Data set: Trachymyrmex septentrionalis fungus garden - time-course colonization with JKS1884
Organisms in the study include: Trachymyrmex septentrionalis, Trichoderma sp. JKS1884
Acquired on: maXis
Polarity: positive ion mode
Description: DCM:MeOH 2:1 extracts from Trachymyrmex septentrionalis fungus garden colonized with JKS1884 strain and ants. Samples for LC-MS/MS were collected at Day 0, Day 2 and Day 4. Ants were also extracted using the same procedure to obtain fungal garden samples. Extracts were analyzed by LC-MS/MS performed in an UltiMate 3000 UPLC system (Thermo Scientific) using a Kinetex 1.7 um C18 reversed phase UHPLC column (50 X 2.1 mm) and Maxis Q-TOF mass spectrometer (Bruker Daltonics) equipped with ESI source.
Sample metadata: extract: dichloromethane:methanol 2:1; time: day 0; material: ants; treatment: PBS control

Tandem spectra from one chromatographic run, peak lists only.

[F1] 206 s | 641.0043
279.0389 4
349.0638 5
350.9442 5
371.9750 5
414.9769 4
455.9776 9
456.9182 4
485.0749 4
503.9827 5
518.0007 4
540.0072 5
557.9839 4
559.0361 4
582.0142 8
601.9330 4
602.0241 100
603.0219 18
617.9702 4
622.0272 7
637.9886 7
641.0104 8

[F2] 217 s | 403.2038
104.1083 7
118.0957 6
118.9693 6
125.0005 12
129.0566 6
136.0681 10
150.0555 6
151.0330 6
153.9764 6
159.1152 8
184.0736 100
186.0887 6
193.0735 8
202.1138 6
209.1038 7
220.9598 8
249.0082 6
260.9883 6
322.0205 6
340.9931 6
355.2182 5
359.2401 5

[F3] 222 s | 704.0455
283.0008 4
316.0828 4
419.3109 6
438.1923 5
499.0319 8
510.0118 5
598.9612 5
599.9642 5
602.0215 12
621.1768 5
622.0244 7
635.4321 5
644.0121 100
645.0156 17
645.9697 5
677.9747 7

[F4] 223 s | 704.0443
226.9687 6
349.1344 5
360.1694 6
362.8832 6
373.0060 5
497.9876 5
540.0023 6
545.9654 7
553.4193 5
560.9125 5
582.0189 5
602.0155 30
622.0106 10
638.0102 5
639.9738 7
644.0095 100
645.0161 28

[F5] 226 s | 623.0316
287.9473 4
289.9432 6
329.9578 4
331.9532 12
333.9472 4
351.9579 9
353.9561 6
373.9625 4
393.9693 23
395.9640 5
413.9752 15
415.9723 14
455.9869 18
457.9847 7
475.9919 23
477.9883 38
478.9846 5
540.0053 100
541.0103 11
558.0157 34
559.0181 4
623.0319 94

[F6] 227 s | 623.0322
269.9360 4
287.9476 5
289.9419 6
290.9291 4
331.9542 12
351.9602 9
353.9561 4
373.9636 4
393.9698 21
395.9658 4
413.9766 14
415.9725 14
455.9865 19
457.9819 6
475.9922 21
477.9888 37
478.9858 4
540.0060 100
541.0093 11
558.0167 34
559.0215 4
623.0319 87

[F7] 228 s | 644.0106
184.0687 6
233.0090 7
259.0775 6
268.9768 6
274.9363 6
300.9807 8
351.0437 6
373.9601 7
393.9711 6
516.9670 6
518.0151 7
538.0073 12
540.0285 7
548.9011 6
574.0556 6
582.0169 7
602.0189 70
603.0325 16
619.9911 9
626.9530 6
637.9824 6
644.0150 100

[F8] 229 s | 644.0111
125.9925 6
189.0400 8
226.0278 7
231.0910 10
269.9209 6
272.9805 7
277.0899 8
306.9881 8
353.2061 8
393.9742 8
441.0469 6
455.9896 14
517.9814 8
563.0008 6
582.0111 13
599.9516 7
602.0211 94
603.0285 23
617.9746 9
639.9710 15
641.0124 11
644.0094 100

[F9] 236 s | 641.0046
125.0051 9
149.0603 5
184.0758 11
225.8434 4
225.9350 3
305.9768 4
337.0250 3
343.2152 5
361.1879 4
455.9875 5
468.7579 4
468.8438 4
518.0010 4
540.0250 4
542.0009 4
552.8912 3
582.0168 13
596.9789 4
602.0260 100
603.0301 10
634.8159 4
638.0087 3

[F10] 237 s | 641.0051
184.0713 6
196.9376 3
244.0816 3
289.9845 3
352.0331 3
457.9933 4
462.8271 3
479.1744 3
507.0005 5
508.9511 3
518.0104 5
538.0017 4
540.0153 4
541.0079 3
562.0002 5
582.0212 6
583.0140 4
601.9506 8
602.0251 100
603.0195 9
622.0244 4
641.0070 10

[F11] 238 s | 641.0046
184.0587 4
184.0831 5
202.9566 4
203.0681 4
205.0627 4
217.0458 4
229.0362 4
244.9244 4
406.7150 4
415.9657 4
416.9420 4
426.9655 4
462.9660 4
519.9948 4
537.9887 4
540.0001 9
541.0072 4
541.9858 4
582.0218 13
602.0248 100
603.0240 21
640.9983 8

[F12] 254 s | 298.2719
123.1199 10
141.1295 49
169.1221 13
170.1198 7
171.0726 8
172.0688 12
173.9843 7
190.9882 8
192.0938 8
202.0830 10
202.1066 8
207.0948 12
216.0958 8
219.0924 13
233.1913 7
243.0873 23
244.0883 7
261.1002 100
262.0998 9
279.0991 7
281.2662 7
284.1194 8
